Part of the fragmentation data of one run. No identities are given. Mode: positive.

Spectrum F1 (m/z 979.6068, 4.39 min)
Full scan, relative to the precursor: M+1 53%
(139.1685,43)  (202.1298,43)  (285.3402,43)  (335.8368,43)  (405.6583,87)  (408.4285,43)  (414.0371,43)  (421.4998,43)  (444.1901,43)  (452.3638,43)  (468.2229,43)  (479.8162,43)  (496.8687,43)  (536.7301,43)  (543.5369,43)  (628.3339,43)  (631.4943,43)  (633.5408,43)  (637.8566,43)  (671.5151,43)  (679.6060,43)  (686.7359,43)  (690.5899,43)  (798.1762,43)  (804.2068,43)  (832.1806,87)  (835.1874,43)  (848.4763,43)  (855.6224,43)  (865.1696,43)  (873.4527,43)  (883.9467,43)  (887.2506,43)  (893.2385,43)  (908.6395,87)  (979.6058,1000)

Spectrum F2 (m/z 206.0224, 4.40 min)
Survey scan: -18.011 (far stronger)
(70.0234,70)  (83.0017,925)  (86.9895,141)  (87.9912,70)  (98.8661,70)  (101.0114,141)  (111.0088,1000)  (111.8722,70)  (115.0533,70)  (118.0681,141)  (119.0719,141)  (124.0283,970)  (131.0732,70)  (132.0872,70)  (133.0889,70)  (138.0286,60)  (140.0636,60)  (142.0432,70)  (143.0768,141)  (144.0839,70)  (144.8998,60)  (145.0876,141)  (146.0694,211)  (147.0699,281)  (148.0994,60)  (149.1170,70)  (150.0934,60)  (152.0522,60)  (155.0090,70)  (156.0712,60)  (158.8806,60)  (160.0963,70)  (171.0701,70)  (182.2312,60)  (184.1181,60)  (192.1618,70)

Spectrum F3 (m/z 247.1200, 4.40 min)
(42.0334,106)  (70.0657,1000)  (80.0516,106)  (81.9971,212)  (83.0004,317)  (87.9740,106)  (98.0183,106)  (99.9689,106)  (108.9895,106)  (111.0073,212)  (115.8672,106)  (117.9184,106)  (118.0910,212)  (118.9508,106)  (119.0750,212)  (124.0283,212)  (130.0583,106)  (133.0727,106)  (136.0724,106)  (142.0013,106)  (142.1085,317)  (144.0332,106)  (146.9285,106)  (147.8173,106)  (152.0834,91)  (153.1025,91)  (155.9553,91)  (156.9010,91)  (158.1516,91)  (159.8741,91)  (161.9868,106)  (165.9440,91)  (170.0625,106)  (188.0095,106)  (204.0245,106)  (226.9595,106)

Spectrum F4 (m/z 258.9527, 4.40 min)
(46.0246,65)  (70.0634,65)  (93.8559,65)  (98.0795,65)  (98.9765,1000)  (99.9843,194)  (100.9761,129)  (103.0898,65)  (112.0581,65)  (124.0486,129)  (145.9947,65)  (156.9397,65)  (157.9713,65)  (172.9354,65)  (181.1023,55)  (181.9657,55)  (182.8787,55)  (184.0208,55)  (184.1848,55)  (188.0115,65)  (190.0577,55)  (190.2030,55)  (193.1547,55)  (193.8428,55)  (194.8616,55)  (194.9656,55)  (196.0365,55)  (196.9506,65)  (197.9380,55)  (198.9774,65)  (199.8586,55)  (201.0783,55)  (213.1065,65)  (214.7962,65)  (216.9499,65)  (228.9689,65)

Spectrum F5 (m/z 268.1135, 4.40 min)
(55.0220,64)  (59.0493,64)  (80.8722,64)  (82.0646,192)  (86.0978,128)  (94.0398,64)  (97.0315,64)  (98.9793,256)  (106.9669,64)  (109.0775,256)  (121.1218,64)  (135.9561,128)  (136.0642,1000)  (144.0754,64)  (148.9558,128)  (151.0142,64)  (154.8009,64)  (159.0365,64)  (166.0200,64)  (170.0515,64)  (171.0757,64)  (171.8062,64)  (172.0771,55)  (180.1598,64)  (182.0548,55)  (182.1781,55)  (183.0061,55)  (183.8417,55)  (185.0001,55)  (195.0814,64)  (198.9358,64)  (208.0266,64)  (223.9777,192)  (232.8127,64)  (250.9933,128)  (251.9672,64)

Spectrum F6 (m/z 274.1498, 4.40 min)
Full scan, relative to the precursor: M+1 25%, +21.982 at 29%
(44.0507,190)  (56.9632,63)  (61.0125,127)  (62.9854,63)  (69.0717,63)  (70.0693,63)  (83.0017,127)  (86.0965,1000)  (98.9751,573)  (101.9543,63)  (104.1097,63)  (106.0908,127)  (109.0951,63)  (111.0073,190)  (112.0061,63)  (114.0620,63)  (115.0894,63)  (118.9508,127)  (123.0582,63)  (124.0565,63)  (126.9945,63)  (127.9863,63)  (133.1035,63)  (136.0642,63)  (138.0352,63)  (142.0549,63)  (143.0550,63)  (148.0122,63)  (153.0799,127)  (168.0926,380)  (170.0570,127)  (173.0703,127)  (188.0134,190)  (196.0916,127)  (214.1027,317)  (256.2799,127)

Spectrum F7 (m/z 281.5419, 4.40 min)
(56.9982,37)  (61.0103,75)  (69.0110,37)  (98.0378,37)  (98.9793,1000)  (112.0804,37)  (123.0380,37)  (124.0471,37)  (127.0183,37)  (133.0354,37)  (137.9543,37)  (145.0318,37)  (149.0244,37)  (150.0848,399)  (154.0569,37)  (162.9397,37)  (170.0808,37)  (173.0667,37)  (178.0251,32)  (180.0428,32)  (181.1269,37)  (181.8994,32)  (182.9890,37)  (184.0113,32)  (184.9734,32)  (186.1009,32)  (187.2126,32)  (192.0430,32)  (195.0559,32)  (195.9874,37)  (199.9877,37)  (223.9903,75)  (240.9955,186)  (259.0026,75)  (263.2151,37)  (269.0269,37)

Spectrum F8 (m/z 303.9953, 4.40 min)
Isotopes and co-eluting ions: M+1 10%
(56.9643,126)  (81.1100,126)  (83.9764,126)  (98.9779,1000)  (104.9935,253)  (111.1125,126)  (113.0690,126)  (129.0426,126)  (130.9349,126)  (144.9269,126)  (145.0386,126)  (151.9881,126)  (154.9391,506)  (155.0615,126)  (156.9520,126)  (158.0226,126)  (172.0292,126)  (173.0315,253)  (177.8920,126)  (179.0335,126)  (181.0418,126)  (182.9624,126)  (183.9903,126)  (184.9543,253)  (187.0434,126)  (188.0153,380)  (188.9299,126)  (200.9289,126)  (202.9440,506)  (203.0681,126)  (204.0386,126)  (208.9459,126)  (214.9652,126)  (219.0519,126)  (256.9800,380)  (286.0673,253)

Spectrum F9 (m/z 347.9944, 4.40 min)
(70.0657,400)  (72.0775,200)  (86.0978,400)  (96.9872,200)  (98.9877,1000)  (120.0862,200)  (130.9333,600)  (136.0675,600)  (149.1496,200)  (170.0570,200)  (176.9897,400)  (188.0095,200)  (190.0170,200)  (195.1756,200)  (195.9992,200)  (198.9834,400)  (202.9259,200)  (204.0366,200)  (205.9784,200)  (209.9649,200)  (211.9633,200)  (213.0204,200)  (214.9425,200)  (216.9706,400)  (218.9853,200)  (227.9939,200)  (230.0867,400)  (250.2991,200)  (255.9920,200)  (257.9633,200)  (272.9737,200)  (286.0293,200)  (288.1295,200)  (292.9732,200)  (302.7549,200)  (307.1282,200)

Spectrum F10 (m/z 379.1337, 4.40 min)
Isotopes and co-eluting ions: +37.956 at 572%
(86.0978,26)  (87.9371,26)  (93.9949,52)  (102.9557,52)  (120.0770,26)  (122.1199,26)  (142.0097,26)  (144.0181,26)  (151.0229,26)  (153.0834,26)  (154.9408,26)  (161.8294,26)  (162.8232,26)  (170.0588,26)  (170.9874,26)  (186.0280,26)  (188.0115,1000)  (189.0052,26)  (196.9565,26)  (204.0426,52)  (206.0348,26)  (214.1006,26)  (214.9693,52)  (216.8402,26)  (224.9800,26)  (226.0817,52)  (227.9514,26)  (229.9375,26)  (230.0846,26)  (231.0598,26)  (232.9629,26)  (248.0386,78)  (255.9335,26)  (302.0829,52)  (319.1117,181)  (338.1512,52)

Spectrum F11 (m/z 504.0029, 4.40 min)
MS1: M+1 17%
(170.0533,144)  (188.0153,289)  (204.1831,144)  (214.9652,144)  (220.0014,144)  (237.9226,144)  (252.9967,144)  (254.2859,144)  (256.9778,289)  (266.0706,289)  (314.9479,144)  (319.1243,289)  (319.2774,144)  (339.0822,289)  (341.0959,144)  (346.0087,1000)  (357.3145,144)  (359.1259,144)  (360.8804,144)  (362.0400,144)  (364.0162,144)  (375.4548,144)  (383.1541,144)  (384.1368,144)  (390.2732,144)  (401.1255,289)  (403.0869,144)  (410.2286,144)  (412.7488,144)  (419.4397,144)  (425.9581,289)  (428.0055,144)  (436.9809,144)  (440.8172,144)  (443.9772,144)  (503.9962,433)

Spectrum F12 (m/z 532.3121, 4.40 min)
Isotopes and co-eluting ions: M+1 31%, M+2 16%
(60.0361,57)  (115.0246,113)  (129.1080,57)  (143.0180,170)  (154.1703,57)  (165.0923,57)  (175.1268,113)  (200.7636,57)  (204.8222,57)  (245.1080,57)  (254.2299,57)  (271.1795,113)  (295.8452,57)  (329.2277,113)  (346.0035,113)  (350.9040,49)  (352.1107,49)  (353.0740,49)  (360.9391,113)  (383.0991,57)  (388.0082,57)  (389.3576,57)  (401.1255,113)  (402.2353,57)  (402.7710,49)  (447.0057,57)  (472.0597,113)  (472.1849,283)  (490.1941,57)  (494.5287,57)  (502.5901,57)  (504.2076,57)  (515.3865,57)  (529.0289,57)  (530.6657,57)  (532.3084,1000)

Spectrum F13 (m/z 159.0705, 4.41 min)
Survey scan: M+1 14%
(40.9220,25)  (54.9876,169)  (56.9675,59)  (57.9379,30)  (71.9570,89)  (72.0822,59)  (79.8819,25)  (85.0319,30)  (96.1035,30)  (98.9779,1000)  (105.0742,89)  (115.0563,175)  (117.0654,119)  (119.0719,25)  (120.8884,25)  (124.0439,25)  (125.0257,30)  (126.0303,25)  (127.9831,25)  (128.9404,25)  (130.0712,161)  (130.9622,25)  (131.9742,25)  (132.0921,149)  (133.9821,25)  (134.0960,25)  (135.0498,25)  (135.1788,25)  (136.8522,25)  (140.0553,30)  (141.0583,25)  (142.0700,89)  (143.0718,25)  (143.8697,25)  (145.0335,25)  (147.1466,25)

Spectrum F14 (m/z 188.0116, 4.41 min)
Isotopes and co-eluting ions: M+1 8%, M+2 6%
(40.9669,47)  (54.9908,47)  (56.9654,375)  (66.9255,47)  (69.0332,47)  (70.0622,47)  (71.9534,235)  (72.0810,94)  (72.9391,47)  (79.9824,141)  (81.9959,305)  (84.0833,94)  (84.9619,47)  (86.9606,94)  (91.0547,141)  (94.0058,47)  (98.9779,141)  (100.0813,94)  (100.9337,47)  (102.9358,47)  (103.9249,235)  (106.9000,47)  (112.1206,47)  (114.0680,47)  (115.0563,188)  (116.0276,47)  (117.0623,47)  (118.0665,1000)  (123.0816,47)  (132.0824,47)  (135.9167,47)  (142.0717,94)  (143.0751,141)  (144.0822,94)  (146.0660,141)  (170.0662,94)

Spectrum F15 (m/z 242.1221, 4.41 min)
(54.9908,35)  (83.0632,53)  (98.9779,1000)  (99.9815,211)  (109.0775,53)  (111.0117,53)  (124.0893,234)  (141.0467,53)  (170.1065,35)  (196.1153,53)

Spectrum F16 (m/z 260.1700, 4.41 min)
(84.0446,27)  (86.0978,84)  (98.9779,1000)  (130.0535,57)  (140.0021,20)  (147.0818,20)

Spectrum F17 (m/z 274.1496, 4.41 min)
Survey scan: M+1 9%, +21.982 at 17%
(44.0516,634)  (69.0764,115)  (81.0429,115)  (81.9959,229)  (86.0600,459)  (88.0202,115)  (89.1179,115)  (90.0624,115)  (90.9515,229)  (98.9751,1000)  (101.9543,229)  (106.9465,229)  (107.9211,229)  (111.0117,229)  (114.0560,229)  (116.0670,115)  (118.9493,115)  (124.0580,574)  (126.9929,115)  (135.9757,115)  (142.0717,229)  (143.0836,229)  (145.9981,344)  (150.0159,115)  (153.0816,344)  (154.0412,115)  (155.0405,229)  (161.1008,344)  (168.0944,344)  (168.9866,115)  (170.0130,115)  (173.0685,229)  (179.0260,115)  (183.7845,115)  (187.0857,115)  (214.0986,459)

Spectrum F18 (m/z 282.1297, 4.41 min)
(86.0991,27)  (98.9765,268)  (109.0555,40)  (150.0796,1000)  (169.0596,27)  (240.9977,123)

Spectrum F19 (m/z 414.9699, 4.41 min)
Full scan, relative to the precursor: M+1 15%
(55.9285,31)  (75.9840,31)  (86.0913,31)  (98.9807,123)  (113.8955,31)  (119.0919,31)  (146.0898,31)  (154.9356,61)  (183.1563,31)  (192.1170,31)  (196.9526,31)  (198.9814,31)  (214.9508,31)  (225.0390,31)  (226.8494,31)  (237.8727,31)  (238.0548,31)  (243.0507,31)  (244.0310,31)  (245.0287,61)  (249.1288,31)  (256.9755,1000)  (270.0605,61)  (272.0504,31)  (274.9882,31)  (277.0920,31)  (285.9722,31)  (288.0746,31)  (294.3604,31)  (295.1398,31)  (296.9436,31)  (303.1414,31)  (312.0788,61)  (314.0880,61)  (316.9063,31)  (374.1678,61)

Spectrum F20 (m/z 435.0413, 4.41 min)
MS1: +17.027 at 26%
(79.8970,250)  (98.9779,250)  (169.1455,250)  (202.9460,250)  (217.0762,250)  (218.1522,500)  (226.9044,250)  (232.0714,250)  (246.0043,250)  (252.0208,250)  (256.9710,750)  (271.0569,250)  (281.0503,500)  (284.0481,250)  (288.0150,250)  (290.0171,250)  (291.9710,250)  (303.1316,250)  (303.9862,500)  (304.1357,1000)  (313.0826,250)  (314.0108,250)  (315.0951,500)  (332.0669,250)  (339.2090,250)  (340.0715,250)  (344.0431,250)  (345.0709,250)  (345.9303,250)  (348.1006,250)  (350.9698,250)  (356.9240,250)  (360.0186,250)  (375.0845,250)  (377.9451,250)  (417.1317,750)

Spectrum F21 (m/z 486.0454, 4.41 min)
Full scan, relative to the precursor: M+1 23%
(63.0546,70)  (86.1057,70)  (114.0260,70)  (115.0337,70)  (134.0065,70)  (146.8484,70)  (161.1472,70)  (182.0928,70)  (216.2529,70)  (229.1774,70)  (256.9755,140)  (260.9786,70)  (285.1671,70)  (286.9927,70)  (287.0999,70)  (288.0508,70)  (312.9359,70)  (316.1662,70)  (321.0956,70)  (328.0481,1000)  (330.9384,70)  (334.0238,70)  (337.0641,209)  (338.0892,70)  (338.8803,70)  (339.0667,70)  (346.0610,209)  (355.0838,140)  (360.1039,70)  (373.2088,70)  (374.1080,70)  (383.9963,70)  (384.9608,140)  (385.0739,70)  (386.9266,70)  (435.0529,140)

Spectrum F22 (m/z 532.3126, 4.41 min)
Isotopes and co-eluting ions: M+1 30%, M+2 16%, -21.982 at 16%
(88.9999,83)  (95.9892,83)  (105.0036,83)  (115.0231,167)  (117.1034,83)  (138.0187,83)  (143.0163,83)  (145.1571,83)  (175.1287,167)  (200.1368,83)  (242.1313,83)  (244.0859,83)  (245.1036,167)  (248.7429,83)  (271.1818,83)  (272.1640,83)  (277.0593,83)  (282.9572,83)  (306.2373,83)  (320.7607,83)  (323.2422,83)  (323.6998,83)  (328.0379,167)  (329.2354,83)  (349.1476,83)  (358.1252,83)  (369.8093,83)  (383.1046,83)  (385.3580,83)  (388.0830,83)  (393.2022,83)  (401.1030,167)  (412.0952,167)  (472.1880,334)  (515.0675,167)  (532.3084,1000)

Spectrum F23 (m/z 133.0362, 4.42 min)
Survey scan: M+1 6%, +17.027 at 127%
(40.0288,124)  (41.0398,570)  (42.0434,391)  (43.0564,187)  (44.0525,723)  (44.9808,311)  (45.9902,62)  (46.9983,62)  (49.0109,124)  (53.0397,62)  (54.0092,53)  (55.0564,124)  (56.0515,124)  (57.0619,62)  (58.0674,187)  (58.9963,187)  (60.0557,62)  (61.0135,1000)  (62.9386,53)  (69.0752,124)  (70.0751,921)  (70.9957,249)  (72.0058,311)  (74.9949,124)  (77.0054,124)  (85.0305,124)  (86.0965,187)  (87.1022,982)  (88.9362,62)  (91.0976,62)  (98.9233,53)  (100.0756,53)  (104.9171,53)  (106.0429,53)  (107.9297,53)  (110.8829,53)

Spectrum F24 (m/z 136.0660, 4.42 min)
(40.0181,46)  (41.9760,46)  (42.9117,46)  (43.0702,46)  (44.0516,54)  (44.9685,54)  (46.0732,46)  (46.9376,46)  (47.0754,46)  (47.9433,46)  (50.9061,46)  (51.0224,46)  (55.0303,46)  (56.0462,54)  (57.0523,54)  (58.0320,46)  (58.9942,54)  (61.0113,108)  (65.0147,54)  (67.0313,108)  (68.0627,46)  (70.0751,54)  (71.0016,46)  (72.0440,46)  (82.0429,54)  (86.1017,54)  (87.0209,54)  (91.0627,108)  (92.0268,269)  (93.0570,46)  (94.0425,161)  (95.0523,46)  (95.9588,54)  (109.0129,161)  (119.0381,1000)  (136.0674,557)

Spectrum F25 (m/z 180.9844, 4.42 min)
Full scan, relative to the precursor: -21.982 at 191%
(54.9865,70)  (71.9534,39)  (98.9778,1000)

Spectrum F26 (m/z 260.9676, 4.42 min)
(54.9845,32)  (56.9685,32)  (58.9769,32)  (69.0752,32)  (71.9522,95)  (81.9958,64)  (82.9991,32)  (84.9579,32)  (86.0978,95)  (98.9778,1000)  (99.9801,127)  (100.9690,32)  (102.9714,159)  (112.0119,32)  (115.9806,32)  (130.0534,32)  (131.1520,32)  (132.1614,32)  (139.9854,32)  (141.0482,32)  (142.0029,32)  (143.0616,32)  (148.0463,32)  (158.9318,32)  (159.0364,32)  (181.0738,32)  (185.0765,27)  (186.8223,27)  (188.0190,32)  (189.0340,32)  (190.8586,27)  (191.1169,27)  (192.0876,27)  (206.0791,32)  (222.2436,32)  (253.0457,64)

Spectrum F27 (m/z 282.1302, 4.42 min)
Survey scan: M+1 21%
(73.0303,26)  (98.9764,350)  (150.0812,1000)  (240.9953,102)

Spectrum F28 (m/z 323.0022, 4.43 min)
(98.9764,533)  (188.0171,38)  (192.0078,38)  (210.0462,38)  (236.0402,38)  (240.9953,1000)  (249.1352,38)  (256.9753,76)  (259.0092,137)  (274.9880,38)

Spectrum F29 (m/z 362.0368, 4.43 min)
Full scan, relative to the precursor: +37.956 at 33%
(98.9764,455)  (138.0995,152)  (147.0800,152)  (147.9881,152)  (154.0167,152)  (170.0514,455)  (171.0572,152)  (172.9519,455)  (173.2108,152)  (181.9239,152)  (185.0191,152)  (188.0133,303)  (190.0091,152)  (190.9596,152)  (196.9446,152)  (202.9518,152)  (214.9588,1000)  (216.8628,152)  (228.0425,152)  (231.0810,152)  (232.9734,152)  (235.9431,152)  (240.9953,758)  (241.9956,303)  (260.9648,920)  (261.7054,152)  (262.2263,152)  (269.9818,152)  (270.9849,455)  (283.2739,152)  (283.9981,303)  (284.1402,152)  (286.1574,152)  (298.9107,303)  (301.1503,303)  (362.0344,455)

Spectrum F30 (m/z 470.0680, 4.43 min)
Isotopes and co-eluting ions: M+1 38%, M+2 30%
(148.8785,200)  (163.1011,200)  (166.9810,400)  (172.9556,400)  (214.9588,400)  (215.1010,200)  (222.0488,200)  (231.0639,200)  (240.0690,200)  (242.1574,200)  (252.0518,200)  (254.0102,200)  (272.7715,200)  (296.9507,400)  (302.9015,200)  (311.0392,200)  (313.3311,171)  (313.8662,171)  (314.2472,171)  (314.9252,200)  (317.3891,171)  (318.0730,171)  (328.0581,1000)  (339.0664,200)  (344.0272,400)  (357.3381,400)  (358.3962,200)  (368.9852,200)  (371.2509,400)  (373.2194,200)  (382.0927,200)  (386.9954,200)  (410.0604,600)  (411.0485,200)  (428.0546,200)  (447.7872,200)

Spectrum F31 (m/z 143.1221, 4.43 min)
(40.9732,125)  (44.0534,125)  (48.0056,125)  (48.9007,125)  (50.9883,125)  (51.9806,125)  (57.9849,125)  (59.0007,125)  (60.9586,125)  (61.9004,125)  (65.9655,125)  (66.9036,125)  (68.0500,125)  (68.9969,125)  (70.0645,146)  (71.9546,125)  (74.9560,125)  (83.0004,1000)  (84.0858,125)  (84.9618,125)  (86.0756,125)  (89.0316,125)  (94.1256,125)  (98.0628,125)  (99.0618,125)  (101.9542,146)  (105.0726,125)  (106.8622,125)  (107.0817,125)  (107.9735,125)  (110.0542,125)  (110.8666,125)  (111.0087,146)  (113.0032,146)  (125.0822,146)  (131.1053,146)

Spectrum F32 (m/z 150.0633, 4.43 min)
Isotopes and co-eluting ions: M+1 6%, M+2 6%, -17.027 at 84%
(44.9798,29)  (56.0515,717)  (61.0124,1000)  (74.0257,75)  (84.0459,27)  (87.0301,53)  (104.0552,21)

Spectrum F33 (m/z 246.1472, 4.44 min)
(41.0389,55)  (44.0488,109)  (58.0652,55)  (60.0796,55)  (67.9839,55)  (69.0752,55)  (70.0551,55)  (82.0009,55)  (84.0794,109)  (85.0305,1000)  (86.1004,164)  (86.9619,55)  (95.1195,55)  (97.0661,55)  (98.0252,55)  (98.9778,164)  (103.0070,109)  (110.0218,109)  (113.1138,55)  (113.9044,55)  (114.0439,55)  (120.0738,55)  (124.0438,109)  (126.0223,55)  (136.0641,164)  (138.0995,55)  (141.1133,109)  (142.0381,109)  (143.0347,55)  (146.9232,55)  (148.0018,55)  (154.9354,109)  (162.1244,55)  (166.0869,109)  (187.0356,55)  (189.7845,55)

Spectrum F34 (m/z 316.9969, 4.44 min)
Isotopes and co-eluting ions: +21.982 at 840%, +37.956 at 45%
(54.9876,175)  (71.9546,87)  (77.0634,87)  (86.0691,87)  (95.9973,87)  (98.9764,1000)  (112.9181,87)  (119.0887,175)  (141.9811,175)  (144.0382,87)  (147.0885,349)  (154.9407,87)  (156.0061,87)  (158.1179,87)  (174.9147,87)  (185.0344,87)  (190.9207,87)  (196.9485,87)  (199.0070,87)  (200.0552,87)  (200.9248,87)  (211.0148,87)  (214.9609,437)  (217.9611,87)  (234.9102,87)  (235.7553,75)  (238.1306,75)  (241.0891,87)  (241.2266,75)  (242.0218,75)  (244.1077,75)  (245.2398,75)  (246.7254,75)  (247.0279,75)  (256.9753,663)  (274.9834,87)

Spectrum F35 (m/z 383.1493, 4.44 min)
(48.0027,151)  (97.0425,151)  (98.9820,151)  (103.0227,151)  (108.9938,151)  (132.1033,151)  (133.8308,151)  (155.8096,151)  (180.9717,151)  (192.0039,151)  (232.0819,151)  (236.9977,151)  (237.9810,151)  (240.9975,452)  (252.0585,301)  (254.9495,151)  (256.9799,301)  (258.9527,151)  (270.0627,1000)  (270.9294,151)  (279.8451,151)  (280.9865,129)  (281.9131,129)  (282.1491,129)  (285.0981,129)  (286.8163,129)  (296.9894,151)  (301.1527,151)  (315.8787,151)  (323.1385,452)  (326.2558,151)  (337.7479,151)  (341.1346,151)  (341.9995,151)  (364.1071,151)  (383.1538,602)

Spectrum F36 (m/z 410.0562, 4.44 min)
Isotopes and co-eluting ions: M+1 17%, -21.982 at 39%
(86.0978,32)  (180.9849,32)  (204.0404,65)  (214.9650,134)  (232.9649,32)  (238.0005,32)  (252.0630,122)  (282.0358,32)  (328.0479,1000)  (346.0634,65)  (369.0986,65)

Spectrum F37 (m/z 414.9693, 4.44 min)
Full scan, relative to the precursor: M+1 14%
(85.8906,26)  (98.9778,52)  (110.9199,26)  (118.8496,26)  (169.1399,26)  (172.9612,26)  (173.1405,26)  (176.9989,26)  (183.1448,26)  (197.1340,52)  (211.9897,26)  (214.9568,52)  (220.0763,26)  (241.9256,26)  (244.0177,52)  (245.0308,26)  (252.0630,26)  (253.9743,26)  (256.9753,1000)  (261.7418,26)  (270.0627,52)  (274.9787,78)  (284.1142,52)  (286.0338,26)  (292.9826,26)  (297.0887,26)  (311.0218,26)  (312.0661,52)  (312.9382,26)  (314.0704,78)  (314.9701,26)  (328.0581,130)  (328.3407,26)  (332.0410,26)  (333.0944,26)  (346.0529,26)

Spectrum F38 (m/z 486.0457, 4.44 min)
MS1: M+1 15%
(74.8988,125)  (137.0594,63)  (182.0794,63)  (188.1077,63)  (210.9821,63)  (214.9588,125)  (247.8857,63)  (256.9686,251)  (267.1237,63)  (270.0234,63)  (296.2077,63)  (304.9301,63)  (312.0934,63)  (312.9382,125)  (314.0728,63)  (322.0783,63)  (328.0530,1000)  (338.3422,63)  (342.9046,63)  (346.0791,63)  (348.0742,54)  (349.1474,54)  (349.8278,54)  (369.3957,63)  (372.9236,63)  (381.9718,63)  (384.0153,125)  (384.9550,63)  (385.0653,63)  (404.1284,63)  (425.9810,63)  (427.9790,63)  (433.4565,63)  (442.1280,125)  (444.0213,63)  (464.1023,63)

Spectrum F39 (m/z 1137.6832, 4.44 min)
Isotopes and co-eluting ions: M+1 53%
(185.8650,84)  (213.0058,84)  (301.9654,84)  (328.0581,167)  (385.1591,167)  (410.1287,84)  (419.7158,84)  (459.5419,84)  (486.0300,84)  (491.7570,84)  (728.7894,72)  (729.2941,72)  (730.2964,72)  (732.5655,72)  (736.4124,72)  (736.7709,84)  (742.1096,72)  (745.0873,72)  (745.7089,72)  (745.9200,72)  (746.5112,72)  (747.4177,72)  (749.6901,72)  (752.0855,72)  (759.5346,72)  (843.2975,84)  (863.8350,84)  (938.7079,84)  (1030.3875,84)  (1041.6373,84)  (1055.0153,84)  (1077.1692,84)  (1077.9211,84)  (1106.6201,84)  (1122.7515,84)  (1137.6909,1000)

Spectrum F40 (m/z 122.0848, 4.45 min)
(41.0407,400)  (42.0134,171)  (56.0505,1000)  (57.0364,1000)  (60.0437,171)  (62.0476,171)  (76.0257,171)  (77.0400,171)  (79.0488,171)  (81.8686,171)  (87.9371,171)  (93.0584,171)  (93.9608,171)  (94.0684,171)  (94.8730,171)  (95.0126,171)  (95.1305,171)  (102.8630,171)  (103.0584,200)  (104.0925,171)  (105.0612,171)  (106.0647,171)  (107.0759,400)  (114.9131,171)  (116.0745,171)  (116.9072,171)  (117.0866,171)  (117.8772,171)  (119.0428,171)

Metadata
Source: Homo sapiens
Acquired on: ABI Sciex 6600 TripleTOF
This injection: genotype: wild type; material: breast cancer cells; strain: MCF-7; chromatography: Reversed phase; ACQUITY UPLC BEH Amide (100 x 2.1mm,1.7um)
Title: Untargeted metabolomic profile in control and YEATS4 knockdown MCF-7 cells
